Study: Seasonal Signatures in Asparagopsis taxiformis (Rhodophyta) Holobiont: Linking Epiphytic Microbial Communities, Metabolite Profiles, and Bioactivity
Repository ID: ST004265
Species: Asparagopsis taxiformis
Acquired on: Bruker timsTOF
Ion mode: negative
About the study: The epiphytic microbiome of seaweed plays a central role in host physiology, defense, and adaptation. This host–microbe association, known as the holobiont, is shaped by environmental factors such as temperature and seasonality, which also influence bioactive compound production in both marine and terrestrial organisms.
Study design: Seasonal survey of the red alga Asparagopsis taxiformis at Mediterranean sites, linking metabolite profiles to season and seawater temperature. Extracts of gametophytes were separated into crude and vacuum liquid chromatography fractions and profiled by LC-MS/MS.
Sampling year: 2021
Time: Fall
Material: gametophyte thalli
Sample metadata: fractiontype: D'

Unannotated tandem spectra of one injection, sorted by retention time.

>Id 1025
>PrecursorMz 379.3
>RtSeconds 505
m/z, Rel. Int.
176.1, 9999
158.0, 3654
END

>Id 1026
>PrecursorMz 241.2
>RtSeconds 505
m/z, Rel. Int.
241.2, 9999
223.2, 1160
END

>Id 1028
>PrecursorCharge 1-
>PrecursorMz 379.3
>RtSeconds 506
m/z, Rel. Int.
177.1, 4948
176.1, 9999
END

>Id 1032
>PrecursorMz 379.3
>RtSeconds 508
m/z, Rel. Int.
176.1, 9999
END

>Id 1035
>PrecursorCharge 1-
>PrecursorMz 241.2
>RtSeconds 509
m/z, Rel. Int.
241.2, 9999
END

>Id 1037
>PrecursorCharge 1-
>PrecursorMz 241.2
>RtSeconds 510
m/z, Rel. Int.
241.2, 9999
241.0, 140
223.2, 163
END

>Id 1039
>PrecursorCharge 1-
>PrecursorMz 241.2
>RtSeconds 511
m/z, Rel. Int.
241.2, 9999
238.8, 168
END

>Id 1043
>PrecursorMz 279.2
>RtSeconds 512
m/z, Rel. Int.
279.2, 9999
235.0, 980
END

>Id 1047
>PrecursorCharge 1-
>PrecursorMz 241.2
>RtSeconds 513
m/z, Rel. Int.
241.2, 9999
223.2, 311
END

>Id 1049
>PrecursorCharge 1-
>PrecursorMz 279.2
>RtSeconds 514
m/z, Rel. Int.
279.2, 9999
END

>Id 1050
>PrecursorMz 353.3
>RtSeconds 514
m/z, Rel. Int.
353.3, 9999
335.3, 2081
END

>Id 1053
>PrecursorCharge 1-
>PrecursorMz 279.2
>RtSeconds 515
m/z, Rel. Int.
279.2, 9999
200.5, 621
END

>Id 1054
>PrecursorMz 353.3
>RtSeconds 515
m/z, Rel. Int.
353.3, 9999
END

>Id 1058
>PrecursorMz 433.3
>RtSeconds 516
m/z, Rel. Int.
433.3, 5395
416.3, 1311
415.3, 9999
377.3, 1311
END

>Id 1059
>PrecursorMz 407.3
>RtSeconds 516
m/z, Rel. Int.
407.3, 2265
390.3, 720
389.3, 9999
331.2, 845
327.3, 828
153.0, 917
END

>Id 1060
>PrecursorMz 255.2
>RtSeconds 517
m/z, Rel. Int.
255.2, 9999
END

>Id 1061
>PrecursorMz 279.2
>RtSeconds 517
m/z, Rel. Int.
279.2, 9999
END

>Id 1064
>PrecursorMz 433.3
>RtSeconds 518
m/z, Rel. Int.
433.3, 3967
415.3, 9999
END

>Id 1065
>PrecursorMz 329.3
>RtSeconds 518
m/z, Rel. Int.
329.3, 9999
313.3, 1362
312.3, 740
311.3, 523
END

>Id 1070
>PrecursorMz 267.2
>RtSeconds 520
m/z, Rel. Int.
267.2, 9999
205.2, 3623
END

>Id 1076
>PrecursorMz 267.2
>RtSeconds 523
m/z, Rel. Int.
267.2, 9999
206.2, 2304
END

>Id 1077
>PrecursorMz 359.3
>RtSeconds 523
m/z, Rel. Int.
359.3, 9999
END

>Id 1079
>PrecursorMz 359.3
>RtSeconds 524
m/z, Rel. Int.
359.3, 9999
323.2, 1799
END

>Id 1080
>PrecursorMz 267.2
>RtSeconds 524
m/z, Rel. Int.
267.2, 9999
227.2, 3842
206.2, 2373
END

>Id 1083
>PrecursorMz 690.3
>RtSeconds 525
m/z, Rel. Int.
286.3, 2221
285.3, 1958
284.3, 9999
216.8, 2063
126.9, 6611
116.9, 2697
END

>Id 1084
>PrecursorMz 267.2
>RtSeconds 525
m/z, Rel. Int.
267.2, 9999
206.2, 1896
END

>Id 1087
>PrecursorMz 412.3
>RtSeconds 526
m/z, Rel. Int.
412.3, 9999
END

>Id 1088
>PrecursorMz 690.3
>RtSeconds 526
m/z, Rel. Int.
285.3, 5000
284.3, 9999
126.9, 4411
END

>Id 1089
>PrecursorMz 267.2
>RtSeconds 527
m/z, Rel. Int.
267.2, 9999
END

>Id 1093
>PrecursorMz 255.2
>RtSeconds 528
m/z, Rel. Int.
255.2, 9999
201.6, 1423
END

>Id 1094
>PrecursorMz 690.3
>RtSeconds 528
m/z, Rel. Int.
522.7, 1474
285.3, 2071
284.3, 9999
245.9, 1514
126.9, 2191
116.9, 1593
END

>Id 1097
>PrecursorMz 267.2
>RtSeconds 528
m/z, Rel. Int.
267.2, 9999
204.9, 1177
END

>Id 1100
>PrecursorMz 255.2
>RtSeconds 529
m/z, Rel. Int.
255.2, 9999
END

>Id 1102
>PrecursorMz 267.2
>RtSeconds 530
m/z, Rel. Int.
267.2, 9999
END

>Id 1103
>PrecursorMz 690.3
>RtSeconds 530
m/z, Rel. Int.
504.4, 2021
495.4, 2394
284.3, 9252
226.8, 2021
126.9, 9999
END

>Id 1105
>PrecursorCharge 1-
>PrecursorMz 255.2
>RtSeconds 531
m/z, Rel. Int.
255.2, 9999
END

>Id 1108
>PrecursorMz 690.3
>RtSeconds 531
m/z, Rel. Int.
285.3, 1457
284.3, 9999
126.9, 2210
116.9, 1507
END

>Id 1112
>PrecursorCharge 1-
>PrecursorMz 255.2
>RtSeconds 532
m/z, Rel. Int.
255.2, 9999
END

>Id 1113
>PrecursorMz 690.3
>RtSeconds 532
m/z, Rel. Int.
289.0, 1354
285.3, 2534
284.3, 9999
126.9, 5000
116.9, 1493
END

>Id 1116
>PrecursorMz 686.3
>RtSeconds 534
m/z, Rel. Int.
216.8, 2485
126.9, 9999
116.9, 2602
END

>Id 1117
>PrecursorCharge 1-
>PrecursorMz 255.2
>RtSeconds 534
m/z, Rel. Int.
255.2, 9999
142.8, 479
END

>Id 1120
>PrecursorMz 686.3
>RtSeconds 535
m/z, Rel. Int.
214.0, 5356
126.9, 9999
END

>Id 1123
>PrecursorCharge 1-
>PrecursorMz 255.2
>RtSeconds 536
m/z, Rel. Int.
255.2, 9999
237.2, 58
END

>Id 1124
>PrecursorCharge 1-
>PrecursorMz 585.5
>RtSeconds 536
m/z, Rel. Int.
256.2, 1462
255.2, 9999
END

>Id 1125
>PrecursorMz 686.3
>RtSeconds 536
m/z, Rel. Int.
626.6, 3879
217.0, 3620
126.9, 9999
116.9, 4826
END

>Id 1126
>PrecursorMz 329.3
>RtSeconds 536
m/z, Rel. Int.
329.3, 9999
313.3, 1142
311.3, 1033
295.2, 378
END

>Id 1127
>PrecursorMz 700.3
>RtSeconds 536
m/z, Rel. Int.
641.6, 3349
476.3, 1822
313.3, 2905
312.3, 7538
126.9, 9999
END

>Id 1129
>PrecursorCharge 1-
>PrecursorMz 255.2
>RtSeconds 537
m/z, Rel. Int.
255.2, 9999
237.2, 65
END

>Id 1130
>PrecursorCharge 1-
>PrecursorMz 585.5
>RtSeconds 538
m/z, Rel. Int.
256.2, 1445
255.2, 9999
END

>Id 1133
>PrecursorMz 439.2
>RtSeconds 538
m/z, Rel. Int.
183.0, 386
126.9, 9999
END

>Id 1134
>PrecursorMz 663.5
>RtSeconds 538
m/z, Rel. Int.
617.5, 269
601.5, 327
410.9, 255
409.3, 341
408.3, 2115
407.3, 8305
256.2, 2096
255.2, 9999
126.9, 1794
END

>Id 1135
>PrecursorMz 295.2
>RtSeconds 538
m/z, Rel. Int.
256.2, 4726
255.2, 9999
END

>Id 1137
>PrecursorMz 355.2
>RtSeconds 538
m/z, Rel. Int.
355.3, 2053
355.2, 3794
311.2, 2590
293.2, 1920
257.2, 1697
256.2, 4062
255.2, 8617
116.9, 9999
END

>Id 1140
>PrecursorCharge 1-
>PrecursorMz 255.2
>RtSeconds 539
m/z, Rel. Int.
255.3, 130
255.2, 9999
237.2, 59
END

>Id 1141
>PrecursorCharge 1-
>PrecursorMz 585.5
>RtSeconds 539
m/z, Rel. Int.
256.2, 1384
255.2, 9999
END

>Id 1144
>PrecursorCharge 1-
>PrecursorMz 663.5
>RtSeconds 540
m/z, Rel. Int.
649.1, 293
618.5, 687
617.5, 663
531.4, 571
446.2, 339
408.3, 2130
407.3, 9999
363.2, 432
256.2, 1373
255.2, 9892
126.9, 2330
END

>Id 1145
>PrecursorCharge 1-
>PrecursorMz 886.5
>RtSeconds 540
m/z, Rel. Int.
256.2, 1627
255.2, 9999
126.9, 461
END

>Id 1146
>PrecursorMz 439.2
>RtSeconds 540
m/z, Rel. Int.
181.2, 607
172.8, 846
126.9, 9999
END

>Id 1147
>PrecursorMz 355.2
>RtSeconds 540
m/z, Rel. Int.
355.2, 3835
256.2, 2968
255.2, 9999
117.9, 1616
116.9, 6313
100.9, 2820
END

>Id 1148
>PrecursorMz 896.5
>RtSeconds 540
m/z, Rel. Int.
256.2, 1368
255.2, 9999
126.9, 452
END

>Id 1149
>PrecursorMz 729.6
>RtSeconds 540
m/z, Rel. Int.
474.4, 233
473.4, 583
256.2, 1759
255.2, 9999
126.9, 2412
END

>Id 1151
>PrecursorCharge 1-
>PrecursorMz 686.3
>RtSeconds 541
m/z, Rel. Int.
641.6, 1949
312.3, 2076
126.9, 9999
END

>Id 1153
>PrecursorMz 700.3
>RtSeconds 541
m/z, Rel. Int.
641.6, 3237
517.3, 1127
516.3, 1098
476.3, 4074
456.3, 1243
369.3, 1098
313.3, 2658
312.3, 9999
126.9, 2976
END

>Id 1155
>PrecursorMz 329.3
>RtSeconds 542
m/z, Rel. Int.
329.3, 9999
314.3, 259
313.3, 742
312.3, 219
311.3, 671
255.2, 213
END

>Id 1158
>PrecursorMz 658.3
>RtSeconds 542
m/z, Rel. Int.
255.2, 9999
126.9, 8456
END

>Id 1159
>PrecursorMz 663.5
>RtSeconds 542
m/z, Rel. Int.
618.5, 1012
617.5, 539
617.5, 1103
459.0, 604
409.3, 1248
408.3, 2207
407.3, 9301
256.2, 2129
255.2, 9999
225.1, 591
126.9, 2470
END

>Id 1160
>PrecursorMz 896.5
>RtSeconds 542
m/z, Rel. Int.
256.2, 1268
255.2, 9999
126.9, 434
END

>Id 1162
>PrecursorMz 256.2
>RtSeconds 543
m/z, Rel. Int.
257.2, 185
256.2, 1836
255.2, 9999
END

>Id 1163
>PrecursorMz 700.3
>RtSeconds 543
m/z, Rel. Int.
642.6, 1584
641.6, 1875
533.3, 1005
516.3, 1049
496.3, 1428
477.3, 1049
476.3, 2365
436.3, 982
313.3, 1317
312.3, 9999
266.0, 1071
126.9, 3393
END

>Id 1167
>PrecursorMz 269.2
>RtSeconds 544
m/z, Rel. Int.
269.2, 9999
END

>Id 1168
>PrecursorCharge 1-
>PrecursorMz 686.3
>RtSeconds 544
m/z, Rel. Int.
456.3, 2885
313.3, 2435
312.3, 3781
126.9, 9999
END

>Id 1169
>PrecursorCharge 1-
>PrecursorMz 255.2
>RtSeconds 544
m/z, Rel. Int.
255.2, 9999
237.2, 109
END

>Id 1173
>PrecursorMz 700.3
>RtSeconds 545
m/z, Rel. Int.
652.5, 939
642.6, 895
641.6, 2998
516.3, 1946
496.3, 1633
476.3, 1924
456.3, 828
436.3, 1343
313.3, 1767
312.3, 9999
265.0, 828
255.2, 984
126.9, 3088
END

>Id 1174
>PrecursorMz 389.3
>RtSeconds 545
m/z, Rel. Int.
329.3, 7597
329.3, 9999
END
